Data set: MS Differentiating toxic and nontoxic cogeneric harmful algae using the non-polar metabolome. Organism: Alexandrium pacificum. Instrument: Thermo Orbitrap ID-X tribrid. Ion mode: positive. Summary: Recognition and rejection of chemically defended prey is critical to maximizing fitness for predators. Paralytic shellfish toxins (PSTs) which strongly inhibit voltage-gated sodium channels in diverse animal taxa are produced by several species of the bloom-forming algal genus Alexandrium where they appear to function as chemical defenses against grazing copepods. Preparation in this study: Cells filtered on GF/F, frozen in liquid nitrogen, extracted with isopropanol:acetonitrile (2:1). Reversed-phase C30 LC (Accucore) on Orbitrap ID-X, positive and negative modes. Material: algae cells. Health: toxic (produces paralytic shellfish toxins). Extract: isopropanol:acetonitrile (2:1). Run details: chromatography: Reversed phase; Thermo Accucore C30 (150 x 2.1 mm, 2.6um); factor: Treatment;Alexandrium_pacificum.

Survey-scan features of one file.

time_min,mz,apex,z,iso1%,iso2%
6.87,1005.716,5.9e5,1,71,-
6.87,978.776,5.8e5,-,-,-
6.88,1852.354,1.9e6,1,55,-
6.88,1148.801,1.8e6,1,62,-
6.88,656.583,1.4e6,-,-,-
6.88,952.796,1.1e6,1,52,-
6.88,1802.338,1.0e6,1,54,-
6.88,1851.350,9.1e5,-,-,-
6.89,990.755,1.3e6,1,56,-
6.89,946.692,1.2e6,1,88,-
6.89,1146.818,1.0e6,-,-,-
6.89,976.739,8.6e5,1,70,-
6.89,760.624,6.0e5,-,-,-
6.90,850.713,4.6e6,1,69,15
6.90,860.675,4.3e6,1,59,19
6.90,640.624,4.1e6,1,39,12
6.90,553.519,3.8e6,1,41,-
6.90,883.722,3.5e6,-,-,-
6.90,820.646,2.8e6,1,58,21
6.90,876.729,2.1e6,1,40,-
6.90,654.640,1.4e6,1,43,-
6.90,812.656,1.4e6,1,70,41
6.90,598.577,9.8e5,-,-,-
6.90,900.765,9.4e5,1,67,-
6.90,913.699,9.4e5,-,-,-
6.90,690.603,9.1e5,1,47,-
6.90,1381.928,9.0e5,-,-,-
6.90,878.745,8.3e5,-,-,-
6.90,1054.829,8.2e5,-,-,-
6.90,872.734,7.7e5,1,61,-
6.90,1750.306,7.7e5,1,77,69
6.90,297.279,7.6e5,-,-,-
6.90,920.792,7.5e5,1,51,-
6.90,855.669,7.4e5,1,48,-
6.90,1178.866,7.0e5,1,89,-
6.91,837.600,2.4e6,1,59,15
6.91,808.646,1.2e6,1,60,-
6.91,986.772,1.2e6,-,-,-
6.91,826.714,9.7e5,1,80,-
6.91,928.739,8.1e5,1,69,-
6.91,657.586,6.1e5,-,-,-
6.91,966.812,5.6e5,-,-,-
6.91,1002.812,2.2e6,1,74,-
6.91,890.687,1.4e6,1,52,-
6.91,1016.828,1.0e6,1,84,40
6.91,1010.781,9.5e5,-,-,-
6.92,937.689,3.7e6,1,59,20
6.92,961.768,8.4e5,-,-,-
6.92,1166.865,6.9e5,1,50,-
6.92,886.744,6.5e5,-,-,-
6.92,938.723,6.3e5,-,-,-
6.93,871.574,3.7e6,1,62,17
6.93,1014.755,1.5e6,1,56,-
6.93,906.776,6.6e5,-,-,-
6.94,744.593,3.4e6,1,49,16
6.94,834.718,3.3e6,1,50,17
6.94,901.584,1.8e6,1,61,23
6.94,915.647,1.6e6,1,57,-
6.94,835.643,1.4e6,1,49,-
6.94,780.629,7.7e5,1,36,-
6.95,980.770,2.0e6,1,71,24
6.95,994.786,1.8e6,1,61,24
6.95,971.788,9.3e5,-,-,-
6.95,914.724,8.3e5,-,-,-
6.95,1193.884,7.6e5,-,-,-
6.96,1030.786,4.5e6,1,80,30
6.96,872.677,2.9e6,1,60,16
6.96,965.663,2.9e6,1,65,-
6.96,898.692,2.2e6,1,90,41
6.96,955.758,2.1e6,-,-,-
6.96,982.749,2.1e6,1,63,-
6.96,926.745,1.7e6,1,65,-
6.96,1178.917,1.6e6,1,92,29
6.96,810.719,1.6e6,1,68,-
6.96,889.702,1.4e6,-,-,-
6.96,1052.828,8.3e5,1,57,-
6.96,861.738,8.2e5,1,77,-
6.96,768.672,8.0e5,-,-,-
6.96,1008.765,7.5e5,-,-,-
6.96,1078.901,7.3e5,1,92,-
6.96,794.687,6.0e5,1,41,-
6.96,1192.881,6.0e5,-,-,-
6.96,947.769,5.9e5,-,-,-
6.97,1006.786,4.4e6,1,81,22
6.97,1020.801,2.8e6,1,86,-
6.97,900.729,2.8e6,1,52,-
6.97,1044.802,2.6e6,1,105,-
6.97,941.663,2.4e6,1,59,-
6.97,988.739,2.2e6,-,-,-
6.97,964.739,2.0e6,1,72,-
6.97,856.682,9.4e5,1,76,-
6.97,946.771,7.6e5,1,34,-
6.97,972.707,6.6e5,1,65,-
6.97,912.764,5.7e5,-,-,-
6.98,1004.849,4.3e6,1,70,20
6.98,862.690,2.5e6,1,57,25
6.98,822.661,1.7e6,-,-,-
6.98,810.661,1.5e6,1,58,-
6.98,1081.308,1.4e6,1,87,82
6.98,631.564,1.4e6,1,48,-
